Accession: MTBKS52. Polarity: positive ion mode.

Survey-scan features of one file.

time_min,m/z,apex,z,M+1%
16.19,186.985,2.6e1,-,-
16.19,717.704,2.4e1,-,-
16.19,469.918,1.7e1,-,-
16.19,464.417,1.7e1,-,-
16.20,560.510,6.8e1,-,-
16.20,688.671,5.8e1,-,-
16.20,572.507,4.8e1,-,-
16.20,726.681,2.3e1,-,-
16.20,102.080,1.8e1,-,-
16.20,738.653,1.6e1,-,-
16.20,105.954,1.4e1,-,-
16.21,676.653,6.5e1,-,-
16.21,600.537,5.9e1,-,-
16.21,430.914,5.8e1,-,-
16.21,665.658,4.7e1,-,-
16.21,694.715,3.4e1,-,-
16.21,527.542,3.3e1,-,-
16.21,695.681,2.9e1,-,-
16.21,140.994,2.5e1,-,-
16.21,142.992,1.3e1,-,-
16.22,558.506,4.7e1,-,-
16.22,714.694,3.7e1,-,-
16.22,498.892,2.7e1,-,-
16.22,502.454,1.8e1,-,-
16.22,906.824,1.6e1,-,-
16.22,605.895,1.3e1,-,-
16.23,665.679,4.3e1,-,-
16.23,673.643,3.4e1,-,-
16.23,698.645,3.3e1,-,-
16.23,535.495,3.2e1,-,-
16.23,471.326,1.9e1,-,-
16.24,635.627,6.2e1,-,-
16.24,677.675,4.6e1,-,-
16.24,718.706,3.0e1,-,-
16.24,639.672,2.8e1,-,-
16.24,458.457,1.5e1,-,-
16.24,579.566,6.5e1,-,-
16.24,512.514,6.3e1,1,43
16.24,619.600,4.9e1,-,-
16.24,645.604,4.6e1,-,-
16.24,656.606,4.4e1,-,-
16.24,500.512,2.8e1,-,-
16.24,483.472,2.5e1,-,-
16.24,468.446,2.3e1,-,-
16.25,633.604,6.2e1,-,-
16.25,553.549,6.0e1,-,-
16.25,623.625,5.4e1,-,-
16.25,625.629,4.8e1,-,-
16.25,484.480,3.7e1,-,-
16.25,186.982,2.3e1,-,-
16.25,478.436,2.1e1,-,-
16.25,495.475,1.7e1,-,-
16.25,727.686,1.4e1,-,-
16.26,523.504,3.1e1,-,-
16.26,149.932,2.0e1,-,-
16.27,265.962,5.9e1,-,-
16.27,542.553,5.3e1,-,-
16.27,498.504,5.1e1,-,-
16.27,555.566,4.6e1,-,-
16.27,535.501,4.1e1,-,-
16.28,584.604,3.9e1,-,-
16.28,611.619,3.7e1,-,-
16.28,145.964,2.8e1,-,-
16.28,730.716,2.8e1,-,-
16.28,740.701,2.2e1,-,-
16.28,726.687,2.0e1,-,-
16.28,252.881,1.0e1,-,-
16.29,158.962,6.6e1,-,-
16.29,672.640,6.2e1,-,-
16.29,577.540,5.9e1,-,-
16.29,680.676,5.3e1,-,-
16.29,661.644,4.6e1,-,-
16.29,597.605,4.5e1,-,-
16.29,549.511,4.4e1,-,-
16.29,671.622,3.4e1,-,-
16.29,556.469,2.8e1,-,-
16.29,687.631,2.7e1,-,-
16.29,760.780,1.8e1,-,-
16.29,504.447,1.8e1,-,-
16.30,579.557,5.9e1,-,-
16.30,642.597,5.8e1,-,-
16.30,649.633,5.6e1,-,-
16.30,508.491,5.4e1,-,-
16.30,696.674,2.9e1,-,-
16.30,756.717,1.8e1,-,-
16.30,711.629,1.5e1,-,-
16.30,581.580,6.4e1,-,-
16.30,614.560,5.6e1,-,-
16.30,551.524,5.5e1,-,-
16.30,631.592,5.3e1,-,-
16.30,589.540,5.1e1,-,-
16.30,583.595,5.0e1,-,-
16.30,623.631,4.8e1,-,-
16.30,686.650,4.4e1,-,-
16.30,532.495,3.0e1,-,-
16.30,341.263,1.8e1,-,-
16.31,635.619,7.0e1,-,-
16.31,666.675,5.8e1,-,-
16.31,575.528,4.9e1,-,-
16.31,338.342,3.9e1,-,-
16.31,573.506,3.9e1,-,-
16.31,703.695,2.3e1,-,-
16.32,510.498,6.5e1,-,-
16.32,556.573,4.7e1,-,-
16.32,413.267,4.6e1,-,-
16.32,599.539,3.0e1,-,-
16.33,658.610,6.3e1,1,63
16.33,496.482,5.1e1,-,-
16.33,265.967,5.0e1,-,-
16.33,649.645,4.6e1,-,-
16.33,682.633,3.7e1,-,-
16.33,547.493,3.4e1,-,-
16.33,129.988,2.9e1,-,-
16.33,496.323,2.6e1,-,-
16.33,490.437,2.4e1,-,-
16.33,393.293,2.2e1,-,-
16.33,705.685,2.0e1,-,-
16.34,565.548,6.7e1,-,-
16.34,512.512,6.2e1,-,-
16.34,506.467,3.8e1,-,-
16.34,734.765,2.4e1,-,-
16.34,543.461,1.6e1,-,-
16.34,727.706,1.5e1,-,-
16.35,621.603,6.4e1,-,-
16.35,487.366,3.0e1,-,-
16.35,528.557,2.7e1,-,-
16.35,468.455,2.5e1,-,-
16.35,500.509,2.4e1,-,-
16.35,186.145,2.0e1,-,-
16.35,182.966,1.5e1,-,-
16.35,471.473,1.4e1,-,-
16.35,644.610,6.7e1,-,-
16.35,546.493,6.5e1,-,-
16.35,688.663,5.9e1,-,-
16.35,569.574,5.9e1,-,-
16.35,561.519,4.3e1,-,-
16.35,184.987,4.3e1,-,-
16.35,611.519,3.4e1,-,-
16.35,139.990,3.4e1,-,-
16.35,713.687,2.5e1,-,-
16.35,326.876,2.3e1,-,-
16.35,605.889,2.3e1,-,-
16.35,474.315,2.3e1,-,-
16.35,673.882,1.4e1,-,-
16.36,575.520,5.5e1,-,-
16.36,647.622,5.1e1,-,-
16.36,525.516,4.5e1,-,-
16.36,184.981,3.6e1,-,-
16.36,639.638,3.6e1,-,-
16.36,714.692,3.0e1,-,-
16.36,518.468,2.9e1,-,-
16.36,754.708,2.2e1,-,-
16.36,685.642,2.1e1,-,-
16.36,557.462,1.9e1,-,-
16.36,773.785,1.4e1,-,-
16.36,501.410,1.4e1,-,-
16.37,537.517,5.1e1,-,-
16.37,443.337,4.6e1,-,-
16.37,498.494,4.5e1,-,-
16.37,612.651,2.8e1,-,-
16.37,486.506,2.5e1,-,-
16.37,838.832,1.6e1,-,-
16.38,621.611,6.4e1,-,-
16.38,656.616,5.3e1,-,-
16.38,680.677,5.0e1,-,-
16.38,146.979,4.6e1,-,-
16.38,615.551,4.4e1,-,-
16.38,452.300,3.0e1,-,-
16.38,485.362,2.3e1,-,-
16.38,313.224,2.2e1,-,-
16.38,147.930,1.7e1,-,-
16.38,434.327,1.3e1,-,-
16.39,617.575,6.2e1,-,-
16.39,690.670,5.8e1,-,-
16.39,611.624,4.7e1,-,-
16.39,628.585,4.6e1,-,-
16.39,145.953,1.8e1,-,-
16.40,595.594,7.0e1,-,-
16.40,591.569,5.4e1,-,-
16.40,586.533,5.4e1,-,-
16.40,642.592,5.2e1,-,-
16.40,700.662,4.6e1,-,-
16.40,561.509,4.3e1,-,-
16.40,659.618,4.2e1,-,-
16.40,399.297,3.2e1,-,-
16.40,531.380,2.5e1,-,-
16.40,533.485,2.3e1,-,-
16.40,136.024,1.9e1,-,-
16.40,476.418,1.5e1,-,-
16.41,658.623,6.7e1,-,-
16.41,496.488,4.9e1,-,-
16.41,597.604,4.5e1,-,-
16.41,679.683,4.2e1,-,-
16.41,542.558,4.1e1,-,-
16.41,601.547,3.9e1,-,-
16.41,670.608,3.7e1,-,-
16.41,712.663,3.3e1,-,-
16.41,685.440,2.1e1,-,-
16.41,471.344,1.7e1,-,-
16.41,384.358,1.5e1,-,-
